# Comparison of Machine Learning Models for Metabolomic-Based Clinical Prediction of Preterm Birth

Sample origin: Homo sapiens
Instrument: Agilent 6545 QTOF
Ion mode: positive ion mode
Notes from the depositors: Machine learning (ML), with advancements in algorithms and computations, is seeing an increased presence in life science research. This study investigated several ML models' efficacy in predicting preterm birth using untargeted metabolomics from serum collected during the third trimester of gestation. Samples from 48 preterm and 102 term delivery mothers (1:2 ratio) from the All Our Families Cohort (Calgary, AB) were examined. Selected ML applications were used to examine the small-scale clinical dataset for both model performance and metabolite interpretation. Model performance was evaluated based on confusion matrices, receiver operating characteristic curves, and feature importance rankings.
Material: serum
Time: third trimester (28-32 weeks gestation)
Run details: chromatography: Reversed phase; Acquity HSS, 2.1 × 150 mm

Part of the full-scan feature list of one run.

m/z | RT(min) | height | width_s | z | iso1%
153.052 | 3.27 | 1.5e3 | 4 | - | -
102.033 | 3.27 | 1.1e3 | 5 | - | -
298.125 | 3.27 | 8.9e2 | 5 | - | -
165.112 | 3.27 | 3.1e3 | 3 | - | -
249.063 | 3.27 | 1.5e3 | 3 | - | -
335.157 | 3.27 | 8.7e2 | 5 | - | -
140.143 | 3.27 | 8.3e2 | 4 | - | -
491.655 | 3.28 | 4.9e3 | 4 | 2 | 38
404.214 | 3.28 | 4.6e3 | 3 | 1 | 17
944.356 | 3.28 | 2.8e3 | 3 | 1 | 34
472.681 | 3.28 | 2.4e3 | 4 | 2 | 44
283.164 | 3.28 | 8.9e2 | 10 | - | -
966.338 | 3.28 | 3.3e3 | 3 | 1 | 33
113.541 | 3.28 | 8.0e2 | 3 | - | -
198.076 | 3.28 | 7.5e2 | 7 | - | -
175.034 | 3.29 | 2.1e3 | 5 | - | -
229.068 | 3.30 | 5.0e3 | 4 | 1 | 9
273.130 | 3.30 | 2.3e3 | 7 | - | -
196.094 | 3.30 | 8.3e2 | 12 | - | -
105.525 | 3.30 | 8.0e2 | 5 | - | -
256.115 | 3.30 | 9.9e2 | 5 | - | -
299.108 | 3.30 | 8.3e2 | 11 | - | -
309.179 | 3.30 | 7.0e2 | 8 | - | -
258.169 | 3.31 | 2.3e3 | 3 | - | -
276.180 | 3.31 | 2.2e3 | 4 | - | -
164.068 | 3.31 | 7.6e2 | 7 | - | -
250.105 | 3.31 | 7.3e2 | 5 | - | -
255.083 | 3.32 | 1.9e3 | 8 | 1 | 15
253.154 | 3.32 | 9.3e2 | 4 | - | -
191.092 | 3.32 | 5.6e3 | 3 | 1 | 13
194.079 | 3.32 | 2.0e3 | 4 | - | -
152.107 | 3.32 | 6.9e2 | 5 | - | -
582.298 | 3.34 | 5.4e3 | 4 | 1 | 25
271.114 | 3.34 | 2.6e3 | 10 | 1 | 17
220.058 | 3.34 | 1.4e3 | 3 | - | -
111.080 | 3.34 | 1.2e3 | 19 | - | -
199.057 | 3.35 | 4.6e3 | 3 | - | -
542.293 | 3.35 | 4.1e3 | 3 | 1 | 23
195.073 | 3.35 | 1.8e3 | 4 | - | -
254.100 | 3.35 | 1.6e3 | 4 | - | -
323.156 | 3.36 | 2.8e3 | 9 | 1 | 20
115.075 | 3.36 | 1.3e3 | 4 | - | -
171.062 | 3.36 | 1.2e3 | 5 | - | -
378.198 | 3.36 | 8.8e2 | 3 | - | -
109.064 | 3.36 | 1.6e3 | 4 | - | -
57.070 | 3.36 | 1.2e3 | 3 | - | -
242.069 | 3.36 | 1.1e3 | 4 | - | -
103.528 | 3.36 | 1.1e3 | 4 | - | -
264.037 | 3.36 | 9.7e2 | 4 | - | -
247.048 | 3.37 | 5.5e3 | 4 | 1 | 9
145.086 | 3.37 | 2.9e3 | 3 | - | -
363.131 | 3.37 | 2.1e3 | 3 | - | -
228.123 | 3.37 | 1.9e3 | 6 | - | -
173.065 | 3.37 | 1.5e3 | 3 | - | -
167.068 | 3.37 | 1.5e3 | 5 | - | -
351.151 | 3.37 | 1.4e3 | 6 | - | -
124.006 | 3.37 | 1.0e3 | 4 | - | -
277.116 | 3.37 | 8.3e2 | 8 | - | -
391.129 | 3.37 | 7.5e2 | 2 | - | -
105.015 | 3.37 | 6.7e2 | 4 | - | -
229.104 | 3.37 | 4.4e3 | 6 | - | -
167.996 | 3.37 | 2.2e3 | 4 | - | -
205.044 | 3.37 | 1.2e3 | 3 | - | -
267.131 | 3.37 | 9.3e2 | 5 | - | -
124.041 | 3.37 | 8.7e2 | 4 | - | -
98.975 | 3.37 | 8.1e2 | 4 | - | -
223.094 | 3.37 | 7.3e2 | 3 | - | -
334.172 | 3.38 | 1.7e3 | 3 | - | -
485.356 | 3.38 | 9.7e2 | 4 | - | -
275.083 | 3.38 | 8.3e2 | 3 | - | -
389.131 | 3.38 | 7.8e2 | 5 | - | -
225.110 | 3.38 | 5.3e3 | 8 | - | -
241.068 | 3.38 | 2.6e3 | 4 | - | -
367.182 | 3.38 | 1.7e3 | 5 | 1 | 20
464.235 | 3.38 | 1.6e3 | 5 | 1 | 24
432.209 | 3.38 | 1.5e3 | 5 | - | -
282.131 | 3.38 | 1.1e3 | 8 | - | -
243.182 | 3.39 | 3.2e3 | 4 | 2 | 27
237.073 | 3.39 | 1.4e3 | 4 | - | -
163.034 | 3.39 | 1.3e3 | 4 | - | -
254.138 | 3.39 | 1.3e3 | 12 | - | -
211.144 | 3.39 | 3.7e3 | 3 | 1 | 14
321.141 | 3.39 | 2.3e3 | 3 | 1 | 15
395.177 | 3.39 | 2.2e3 | 4 | - | -
202.047 | 3.39 | 1.8e3 | 4 | 1 | 23
202.108 | 3.39 | 1.1e3 | 6 | - | -
229.154 | 3.40 | 1.0e3 | 8 | - | -
223.107 | 3.41 | 1.7e3 | 4 | - | -
249.156 | 3.41 | 1.4e3 | 3 | - | -
222.148 | 3.41 | 1.3e3 | 5 | - | -
189.123 | 3.41 | 1.2e3 | 4 | - | -
299.158 | 3.41 | 1.0e3 | 4 | - | -
102.091 | 3.41 | 1.1e3 | 3 | - | -
203.028 | 3.41 | 1.1e3 | 6 | - | -
239.148 | 3.42 | 3.7e3 | 3 | 1 | 13
225.121 | 3.42 | 3.3e3 | 2 | - | -
293.146 | 3.42 | 2.9e3 | 5 | - | -
323.100 | 3.42 | 1.2e3 | 3 | - | -
139.051 | 3.42 | 1.9e3 | 4 | - | -
256.175 | 3.42 | 8.8e2 | 3 | - | -
223.144 | 3.43 | 2.8e3 | 4 | 1 | 14
201.109 | 3.43 | 2.6e3 | 6 | - | -
294.133 | 3.43 | 1.9e3 | 6 | 1 | 19
208.094 | 3.43 | 1.8e3 | 5 | - | -
290.099 | 3.43 | 8.8e2 | 7 | - | -
277.146 | 3.43 | 7.1e2 | 8 | - | -
135.101 | 3.43 | 5.0e3 | 3 | - | -
219.054 | 3.43 | 1.7e3 | 4 | - | -
87.028 | 3.43 | 1.0e3 | 3 | - | -
569.290 | 3.43 | 8.6e2 | 4 | - | -
73.064 | 3.43 | 7.7e2 | 4 | - | -
104.518 | 3.44 | 1.2e3 | 4 | - | -
271.078 | 3.44 | 7.3e2 | 14 | - | -
111.044 | 3.44 | 4.5e3 | 4 | 1 | 9
259.048 | 3.44 | 7.3e2 | 5 | - | -
346.173 | 3.44 | 6.9e2 | 4 | - | -
167.002 | 3.45 | 4.4e3 | 4 | - | -
173.018 | 3.45 | 4.0e3 | 4 | - | -
144.101 | 3.45 | 1.2e3 | 6 | - | -
151.037 | 3.45 | 9.6e2 | 5 | - | -
372.188 | 3.46 | 3.2e3 | 16 | 1 | 25
394.232 | 3.46 | 1.9e3 | 11 | - | -
208.028 | 3.46 | 1.0e3 | 3 | - | -
139.084 | 3.46 | 7.7e2 | 7 | - | -
247.114 | 3.46 | 2.2e3 | 8 | - | -
152.081 | 3.46 | 1.3e3 | 4 | - | -
693.366 | 3.46 | 1.0e3 | 4 | 1 | 43
221.169 | 3.46 | 9.0e2 | 4 | - | -
390.198 | 3.47 | 3.0e3 | 9 | 1 | 21
203.053 | 3.47 | 1.8e3 | 4 | - | -
276.119 | 3.47 | 1.2e3 | 4 | - | -
196.133 | 3.47 | 8.0e2 | 5 | - | -
275.109 | 3.47 | 2.8e3 | 4 | - | -
379.182 | 3.47 | 2.6e3 | 3 | 1 | 19
195.063 | 3.47 | 2.0e3 | 4 | - | -
130.065 | 3.47 | 1.8e3 | 4 | - | -
117.057 | 3.47 | 1.1e3 | 3 | - | -
302.146 | 3.47 | 9.2e2 | 3 | - | -
135.055 | 3.47 | 7.2e2 | 5 | - | -
170.060 | 3.48 | 4.0e3 | 4 | - | -
257.098 | 3.48 | 2.3e3 | 25 | - | -
409.187 | 3.48 | 1.6e3 | 3 | 1 | 27
249.060 | 3.48 | 1.5e3 | 4 | - | -
142.064 | 3.48 | 9.3e2 | 3 | - | -
492.229 | 3.48 | 8.5e2 | 3 | - | -
431.225 | 3.48 | 2.5e3 | 3 | 1 | 29
143.072 | 3.48 | 1.8e3 | 4 | - | -
160.075 | 3.48 | 9.6e2 | 3 | - | -
301.125 | 3.49 | 1.7e3 | 5 | - | -
515.281 | 3.49 | 1.1e3 | 3 | - | -
349.145 | 3.49 | 1.4e3 | 4 | 1 | 23
346.180 | 3.49 | 8.7e2 | 4 | - | -
200.090 | 3.50 | 3.0e3 | 5 | - | -
235.105 | 3.50 | 2.8e3 | 4 | - | -
283.173 | 3.50 | 9.7e2 | 3 | - | -
464.234 | 3.50 | 1.7e3 | 4 | 1 | 24
217.068 | 3.50 | 1.3e3 | 4 | - | -
219.110 | 3.51 | 3.9e3 | 3 | 1 | 13
114.091 | 3.51 | 1.5e3 | 4 | - | -
161.065 | 3.52 | 1.9e3 | 3 | - | -
269.099 | 3.52 | 3.4e3 | 11 | 1 | 15
289.124 | 3.52 | 2.3e3 | 4 | - | -
197.128 | 3.52 | 1.1e3 | 5 | - | -
185.115 | 3.52 | 7.9e2 | 4 | - | -
172.053 | 3.53 | 1.1e3 | 3 | - | -
96.080 | 3.53 | 9.0e2 | 4 | - | -
209.137 | 3.53 | 8.7e2 | 3 | - | -
178.084 | 3.53 | 1.1e3 | 13 | - | -
236.128 | 3.54 | 4.0e3 | 4 | 1 | 16
445.240 | 3.54 | 3.7e3 | 4 | 1 | 23
281.112 | 3.54 | 2.7e3 | 3 | - | -
255.132 | 3.54 | 1.7e3 | 9 | - | -
259.114 | 3.54 | 1.5e3 | 6 | - | -
173.107 | 3.54 | 1.5e3 | 3 | - | -
212.091 | 3.54 | 1.2e3 | 6 | - | -
177.050 | 3.54 | 1.2e3 | 4 | - | -
189.123 | 3.54 | 1.0e3 | 3 | - | -
199.156 | 3.54 | 7.5e2 | 3 | - | -
102.091 | 3.55 | 2.5e3 | 3 | - | -
213.073 | 3.55 | 2.0e3 | 4 | - | -
192.063 | 3.55 | 8.1e2 | 4 | - | -
128.070 | 3.55 | 8.1e2 | 5 | - | -
167.068 | 3.55 | 7.3e2 | 4 | - | -
506.245 | 3.55 | 4.9e3 | 3 | 1 | 21
283.165 | 3.55 | 1.9e3 | 4 | - | -
315.140 | 3.55 | 1.8e3 | 10 | - | -
257.044 | 3.55 | 1.6e3 | 4 | - | -
115.075 | 3.55 | 1.1e3 | 5 | - | -
242.138 | 3.56 | 1.2e3 | 8 | - | -
337.172 | 3.56 | 1.1e3 | 6 | - | -
240.121 | 3.56 | 9.3e2 | 6 | - | -
404.213 | 3.57 | 2.3e3 | 7 | - | -
171.062 | 3.57 | 9.8e2 | 5 | - | -
189.013 | 3.57 | 8.9e2 | 4 | - | -
238.107 | 3.57 | 2.4e3 | 9 | 1 | 16
693.365 | 3.57 | 8.6e2 | 7 | - | -
291.133 | 3.57 | 7.9e2 | 6 | - | -
319.162 | 3.58 | 2.3e3 | 9 | - | -
210.043 | 3.58 | 2.2e3 | 5 | - | -
138.091 | 3.58 | 2.0e3 | 5 | - | -
